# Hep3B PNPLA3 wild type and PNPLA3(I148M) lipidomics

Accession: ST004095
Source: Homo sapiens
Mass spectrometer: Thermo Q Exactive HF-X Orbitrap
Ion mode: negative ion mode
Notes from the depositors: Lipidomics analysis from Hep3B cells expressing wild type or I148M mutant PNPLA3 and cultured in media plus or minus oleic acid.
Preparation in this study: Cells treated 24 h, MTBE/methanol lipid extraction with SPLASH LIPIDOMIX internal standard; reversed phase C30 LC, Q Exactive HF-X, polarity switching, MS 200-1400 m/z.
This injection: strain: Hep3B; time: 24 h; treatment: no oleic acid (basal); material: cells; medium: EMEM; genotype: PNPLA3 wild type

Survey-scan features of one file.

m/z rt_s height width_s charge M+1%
832.5139 579 5.4e6 9 - -
925.5064 582 1.3e6 6 1 58
786.5070 582 1.0e6 10 1 56
1084.6640 582 7.2e5 9 1 55
857.5189 583 5.2e7 6 1 50
1271.7474 584 1.7e6 8 1 70
235.9257 584 1.1e6 3 - -
762.6002 584 5.1e5 18 1 58
693.4714 584 5.1e5 6 1 41
736.4924 585 1.3e7 8 1 46
733.5504 585 5.6e6 13 1 46
759.5191 585 6.8e5 12 1 46
820.5153 585 5.6e5 13 - -
231.9313 585 5.5e5 13 - -
1742.0584 585 3.8e5 4 1 93
821.5350 586 1.1e6 12 1 53
725.6419 586 1.1e6 15 - -
673.5282 586 3.9e5 11 1 45
883.5347 587 5.3e7 10 1 53
735.5544 588 6.0e5 12 - -
1768.0763 588 4.1e5 8 1 106
951.5217 589 1.5e6 9 1 60
883.6368 589 3.7e5 5 - -
762.5056 592 8.4e5 8 1 56
909.5505 593 1.6e6 10 1 53
800.5453 594 4.7e6 53 1 52
782.4983 595 8.1e6 8 1 47
732.4828 595 4.5e6 13 1 43
836.5453 595 7.0e5 12 1 50
719.4875 596 1.7e6 12 1 45
248.9602 596 3.3e6 40 1 4
712.4929 598 3.4e6 7 1 45
736.5175 599 3.4e6 11 1 42
859.5346 599 1.7e6 11 1 47
808.5140 600 4.8e6 10 1 52
745.5036 600 1.0e6 12 1 44
748.4882 601 7.3e5 4 1 49
862.5613 602 5.3e5 11 1 54
893.5360 604 6.0e5 13 1 28
769.5033 604 4.5e5 7 1 60
764.5253 605 8.6e5 13 - -
824.5454 605 3.6e7 13 1 51
758.4983 605 2.3e6 12 1 46
1068.6689 606 4.9e6 8 1 58
892.5326 606 1.1e6 13 - -
1022.6622 606 3.7e5 8 1 44
762.5330 609 4.1e6 9 1 43
774.5069 609 1.3e6 4 1 53
721.5035 610 7.5e5 7 - -
895.5347 610 7.3e5 6 1 55
871.5347 611 6.2e5 11 1 51
850.5607 612 9.5e6 14 1 55
784.5134 613 7.0e5 10 - -
804.4794 613 6.3e5 8 1 55
736.4926 613 2.6e7 7 1 44
828.5631 613 2.2e6 6 1 42
821.5343 613 8.1e5 7 1 64
674.4770 616 4.5e5 8 1 35
847.5497 616 3.8e5 7 - -
812.5458 617 1.6e6 13 1 45
762.5067 619 2.6e7 9 1 48
859.5345 619 6.2e6 7 1 54
747.5186 619 4.9e6 12 - -
830.4939 619 8.5e5 8 1 43
883.5346 622 5.7e6 7 1 50
746.6087 622 1.7e6 16 1 46
554.4788 622 1.6e6 7 1 38
820.5138 622 1.4e6 8 1 59
797.6029 623 9.8e6 14 1 52
729.6157 623 7.0e6 14 1 47
885.5493 623 5.5e6 10 1 47
622.4664 623 2.0e6 7 1 38
909.5506 623 1.3e6 10 1 58
724.4928 623 1.1e6 7 1 45
843.5930 623 4.1e5 13 1 60
773.5341 624 1.2e7 14 - -
847.5340 624 8.6e5 10 1 50
739.5107 624 6.1e5 15 1 33
760.5578 624 5.7e5 7 1 43
719.5866 624 4.5e5 14 1 59
700.4927 625 1.1e6 9 1 44
906.6164 625 5.0e5 9 1 52
838.5611 626 1.6e6 17 1 54
887.5563 626 7.7e5 10 1 26
753.5422 627 1.2e6 8 1 41
762.5320 628 1.3e6 7 1 49
383.3530 629 4.9e5 7 1 33
774.5346 630 7.1e6 19 1 37
788.5459 630 3.0e6 25 1 47
709.6468 630 2.2e6 16 1 45
777.6339 630 2.1e6 14 1 55
746.4982 630 9.2e5 10 - -
726.6440 630 5.6e5 36 - -
784.5137 631 3.0e6 9 1 44
871.5345 632 5.5e6 6 1 51
750.5061 632 3.9e6 7 1 45
897.5499 632 1.7e6 6 1 55
747.5664 634 9.9e7 9 1 47
687.5435 634 6.3e6 8 1 43
815.5547 634 2.5e6 10 1 50
877.5241 634 4.0e5 10 1 50
1450.1329 635 2.0e6 7 1 85
808.5120 635 1.5e6 9 1 61
747.1869 635 3.9e5 11 2 47
1443.1124 636 5.1e5 7 1 67
740.5472 637 1.6e7 8 1 41
741.6453 637 3.7e5 6 - -
817.5607 637 3.7e5 11 1 23
648.4821 638 2.5e6 7 1 37
810.5287 638 1.1e6 10 1 40
739.5418 638 1.1e6 7 - -
814.5600 638 1.1e6 11 - -
731.6228 638 6.9e5 8 - -
580.4946 638 3.9e6 6 1 38
1553.1266 638 6.3e5 7 1 99
918.5483 641 8.2e5 10 1 54
850.5607 642 3.5e7 10 1 53
659.5135 644 1.6e6 6 1 37
1556.0879 644 6.3e5 7 1 108
729.6157 645 5.6e6 16 1 51
782.6382 645 5.5e6 10 1 48
745.6107 645 2.3e6 9 - -
733.5023 645 5.6e5 6 1 38
747.5216 645 4.2e5 4 1 53
365.3425 645 4.1e5 4 - -
876.5764 645 7.5e6 13 1 53
799.5499 645 3.9e6 6 - -
773.5342 645 3.3e6 7 - -
738.5088 645 1.5e6 7 1 44
818.5173 645 1.1e6 11 1 47
1456.0574 645 7.4e5 8 1 91
796.5141 645 6.1e5 8 1 54
732.4968 645 3.7e5 4 - -
750.5297 646 5.0e7 15 1 44
248.9601 646 3.7e6 8 1 5
726.5084 646 1.6e6 6 1 39
690.5080 646 1.5e6 13 1 38
712.4927 646 1.0e6 8 1 42
563.2279 646 4.1e5 6 - -
759.5188 646 4.0e5 6 1 35
505.3510 646 3.9e5 7 1 42
744.5640 647 3.9e6 5 1 43
747.6098 647 4.9e5 8 1 21
698.5583 647 4.8e5 5 1 42
719.5861 647 3.9e5 7 1 43
762.5908 648 7.9e5 11 1 47
812.5506 649 1.7e6 4 1 46
1468.0370 649 1.6e6 7 1 93
762.5083 652 1.1e8 11 1 48
859.5344 652 2.5e6 7 1 58
830.4958 652 1.7e6 10 1 46
1526.0220 652 9.4e5 5 1 106
1494.0536 653 2.1e6 7 1 77
1552.0375 653 6.3e5 5 1 81
1482.0747 654 1.0e6 7 1 76
773.5817 655 2.4e6 9 1 50
838.5598 655 5.8e5 10 - -
782.8905 655 4.8e5 8 - -
776.9295 655 4.1e5 6 - -
776.5453 656 1.6e8 17 1 46
788.5238 656 6.5e7 9 1 50
716.5216 656 4.1e6 25 1 57
662.4771 656 8.5e5 8 1 46
770.2762 656 4.9e5 8 - -
1508.0901 657 3.1e6 9 1 89
885.5502 657 2.6e6 10 1 61
1520.0690 657 2.1e6 7 1 101
856.5121 657 7.6e5 9 1 65
844.5323 658 2.4e6 17 1 51
776.6289 658 1.1e6 16 - -
1546.0830 658 3.8e5 7 1 88
909.5496 659 1.3e7 5 1 53
1534.1051 659 1.2e6 12 1 106
1570.0828 659 4.5e5 9 1 80
776.6528 659 4.2e5 15 - -
826.6346 662 5.1e5 9 - -
214.4621 662 4.5e5 23 - -
826.5610 664 9.5e7 10 1 50
1558.1061 664 2.1e6 10 1 104
894.5480 664 1.4e6 10 1 64
1584.1215 665 1.3e6 11 1 88
1608.1213 665 1.1e6 7 1 95
688.4925 668 2.0e7 9 1 42
1420.0387 668 4.0e5 8 1 83
852.5762 669 2.7e7 14 1 52
861.5498 669 1.1e7 10 - -
860.5450 669 1.0e6 8 - -
873.5499 669 5.9e5 18 - -
920.5650 671 4.6e5 11 1 53
834.5296 672 4.8e7 8 1 53
862.5534 672 5.1e6 10 1 29
1566.0731 672 6.9e5 7 1 84
856.5121 672 5.1e5 8 1 65
787.5507 672 5.1e5 10 - -
1616.0900 672 4.2e5 7 - -
874.5541 672 3.9e5 10 - -
714.5085 673 2.2e7 10 1 46
749.5812 673 1.5e6 11 1 41
1470.0535 673 1.1e6 9 1 82
840.5527 673 6.7e5 7 1 65
1546.0850 673 6.2e5 8 1 79
1520.0691 673 5.1e5 8 1 96
1574.0422 673 4.7e5 7 1 136
806.4960 674 1.6e6 8 1 41
568.4947 674 1.5e6 7 1 56
636.4826 674 5.2e5 7 1 44
1454.0221 674 4.5e5 6 1 123
738.5086 675 1.2e8 8 1 45
1478.0220 675 1.1e6 6 1 88
738.8709 675 4.0e5 6 - -
744.3920 675 3.7e5 4 - -
1496.0690 676 1.3e6 8 1 101
1504.0377 677 1.1e6 7 1 100
899.5653 678 7.6e5 9 1 50
214.4627 678 4.7e5 14 - -
1602.0652 678 3.7e5 7 - -
760.5139 679 1.1e7 17 1 46
721.5030 679 3.7e6 6 1 40
1625.0627 679 6.7e5 7 1 122
764.4585 679 5.9e5 11 - -
1617.0954 679 5.3e5 9 1 111
893.2811 679 5.0e5 7 - -
877.9194 679 4.7e5 6 - -
885.5503 680 2.2e8 7 1 52
953.5375 680 1.9e6 8 1 50
1772.1045 680 1.8e6 5 1 105
221.3871 680 4.7e5 7 - -
221.3939 680 4.0e5 7 - -
764.5239 681 1.2e8 10 1 48
802.5609 681 5.9e7 18 1 49
1651.0811 681 2.5e6 6 1 93
231.9313 681 2.5e6 8 - -
1643.1112 681 1.4e6 8 1 101
1522.0845 681 1.1e6 12 1 119
1634.0751 681 5.8e5 3 1 80
764.9092 681 4.0e5 10 - -
1530.0537 682 1.0e6 9 1 96
747.5189 683 1.9e7 9 1 44
832.5111 683 1.3e6 11 1 56
848.5449 684 1.2e6 16 1 60
1561.1228 684 4.4e5 16 1 80
1669.1265 684 4.0e5 8 1 71
911.5658 685 5.7e6 6 1 52
1548.1006 685 3.8e5 10 1 93
870.5486 686 1.0e6 20 1 50
790.5383 687 8.0e6 9 1 48
787.5327 687 1.6e6 13 - -
714.5085 690 2.8e7 8 1 44
761.5788 690 1.0e6 14 1 49
782.4959 690 7.1e5 9 1 49
814.5597 692 6.8e5 13 1 49
773.5343 693 1.4e6 22 - -
810.5296 694 2.9e7 9 1 50
235.9258 694 4.7e5 20 - -
740.5243 695 3.2e7 10 1 48
808.5114 695 8.2e5 10 1 46
746.5137 698 3.6e6 7 - -
840.5771 699 9.9e5 13 1 51
726.5085 699 6.1e5 8 1 41
864.5769 699 5.6e5 13 - -
836.5446 700 1.2e7 9 1 50
797.5355 700 6.9e5 9 1 53
764.5472 702 7.9e6 10 1 46
772.5293 702 1.5e6 9 - -
873.5502 703 1.5e6 7 1 56
797.6048 704 3.8e7 12 1 46
752.5241 704 2.0e6 11 1 48
865.5912 704 1.0e6 14 - -
796.5987 705 2.4e6 12 - -
737.5838 705 7.9e5 11 1 48
824.5453 706 9.8e5 16 1 52
878.5919 707 2.1e6 16 1 55
786.5298 707 4.4e6 12 1 49
828.5766 708 2.6e7 16 1 50
852.5763 708 7.3e6 14 1 51
861.5500 708 3.0e6 14 1 51
858.5497 708 6.8e5 15 1 53
582.5106 708 4.5e5 6 1 33
1096.7001 708 4.5e5 8 1 64
790.5621 709 2.6e7 15 1 47
896.5638 709 7.1e5 14 1 49
899.5662 709 3.8e5 8 1 68
709.5523 712 3.4e6 8 1 47
854.5913 713 7.5e6 21 1 48
775.5510 714 1.3e6 12 - -
875.5643 714 4.3e5 21 1 64
740.5243 715 1.4e7 10 1 45
801.5659 715 7.6e5 12 - -
764.5237 717 2.9e7 8 1 48
702.5085 717 4.9e6 10 1 44
832.5110 717 7.9e5 9 1 50
887.5659 718 1.2e7 6 1 50
816.5772 718 7.7e6 21 1 52
911.5660 719 3.1e6 6 1 55
766.5387 720 1.6e7 10 1 46
728.5243 722 8.0e6 10 1 45
840.5764 722 1.9e6 15 1 54
722.5138 723 1.9e6 7 1 45
866.5927 723 8.5e5 19 1 54
848.5456 724 3.7e5 10 - -
582.5106 726 3.1e7 7 1 39
650.4981 726 1.6e7 8 1 40
778.5390 726 3.5e6 10 1 54
536.5048 726 2.6e6 7 1 41
757.6470 726 4.0e5 9 1 52
752.5242 726 1.4e7 7 1 48
572.4817 726 1.2e6 8 1 44
599.5007 726 1.1e6 8 1 37
861.5503 726 8.8e5 7 - -
820.5118 726 4.6e5 8 1 45
668.5477 726 3.9e5 8 1 49
748.5296 728 2.3e6 10 1 52
862.5584 728 9.4e5 11 1 47
774.5294 731 1.9e6 15 1 45
814.6009 731 8.6e5 31 - -
812.5454 732 1.4e7 11 1 50
836.5447 732 3.6e6 10 1 51
899.5660 732 1.5e6 6 1 50
813.5973 734 1.6e6 30 - -
248.9602 736 2.7e6 15 1 5
793.6291 736 7.2e5 30 1 50
754.5400 740 1.1e6 10 1 48
842.5931 742 1.6e6 17 - -
904.6075 743 1.8e6 7 1 55
838.5975 743 4.0e5 11 1 55
775.5979 744 1.1e7 8 1 47
715.5751 744 6.0e5 7 1 51
946.5800 744 3.9e5 5 1 58
878.5921 745 1.2e7 7 1 53
913.5815 745 4.4e6 6 1 53
608.5260 745 1.5e6 7 1 38
843.5954 745 1.1e6 16 1 35
676.5137 745 9.5e5 6 1 44
880.6059 746 5.7e6 8 1 50
740.5242 746 5.3e6 8 1 49
846.5488 746 1.8e6 9 1 49
1512.1211 747 1.1e6 5 1 94
778.5611 748 1.0e8 9 1 45
719.5416 748 1.3e6 6 1 22
887.5658 749 1.2e7 6 1 50
1538.1370 749 3.9e6 9 1 82
906.6217 749 8.5e5 15 1 63
811.2667 749 7.9e5 10 - -
1647.1434 749 5.4e5 5 1 88
816.5527 750 3.8e6 7 1 58
797.9692 750 7.5e5 16 - -
795.5541 750 3.9e5 11 1 66
766.5401 751 5.8e6 17 1 47
804.6907 751 7.0e5 15 - -
934.5356 751 5.8e5 22 - -
804.5767 753 2.7e8 16 1 49
214.4566 753 5.5e5 16 - -
201.1435 753 5.3e5 16 - -
201.1495 753 4.8e5 15 - -
1632.1400 753 4.7e5 13 1 84
1564.1527 754 8.9e6 11 1 94
872.5636 754 4.8e6 19 1 46
745.5558 754 2.9e6 26 1 28
1550.1164 754 2.8e6 6 1 109
858.5278 754 7.2e5 9 1 56
1576.1322 754 5.3e5 10 1 98
790.5400 754 6.6e7 8 1 51
875.5668 754 1.0e6 7 1 58
804.7152 754 4.9e5 14 - -
804.9795 756 6.2e5 7 - -
804.4628 756 6.1e5 16 - -
821.5679 757 5.0e5 16 - -
690.5082 758 2.3e6 8 1 39
754.5408 758 8.4e5 18 1 53
937.6122 758 7.7e5 6 1 39
1590.1681 759 2.8e6 13 1 98
805.5091 759 5.0e5 5 - -
830.5923 760 6.6e7 19 1 51
838.5603 760 2.5e6 10 1 55
898.5802 760 1.4e6 20 1 47
770.5716 760 1.3e6 18 1 50
1616.1838 760 5.1e5 16 - -
818.5709 762 1.3e6 10 1 53
1617.1858 763 5.0e5 15 1 50
802.6169 763 4.6e5 13 - -
584.5262 763 4.0e5 7 1 44
863.5660 764 4.5e6 10 1 51
1476.0999 764 1.9e6 10 1 80
716.5242 765 7.6e7 10 1 43
812.5453 765 1.5e6 14 1 51
748.5288 765 5.0e5 10 - -
1502.1166 766 1.8e6 12 1 96
801.6140 766 1.0e6 11 - -
1434.0524 766 4.4e5 6 1 111
784.5122 767 1.3e6 9 1 42
1460.0695 767 7.1e5 8 1 72
792.5805 768 7.4e5 4 1 45
1095.8526 768 6.9e5 17 - -
880.6074 768 3.0e6 25 1 46
742.5400 769 8.0e7 11 1 46
810.5273 769 1.9e6 10 1 56
901.5810 769 1.4e6 7 1 62
1529.1341 769 6.8e5 11 1 61
1486.0830 769 5.8e5 9 1 83
922.5793 772 5.1e5 10 1 66
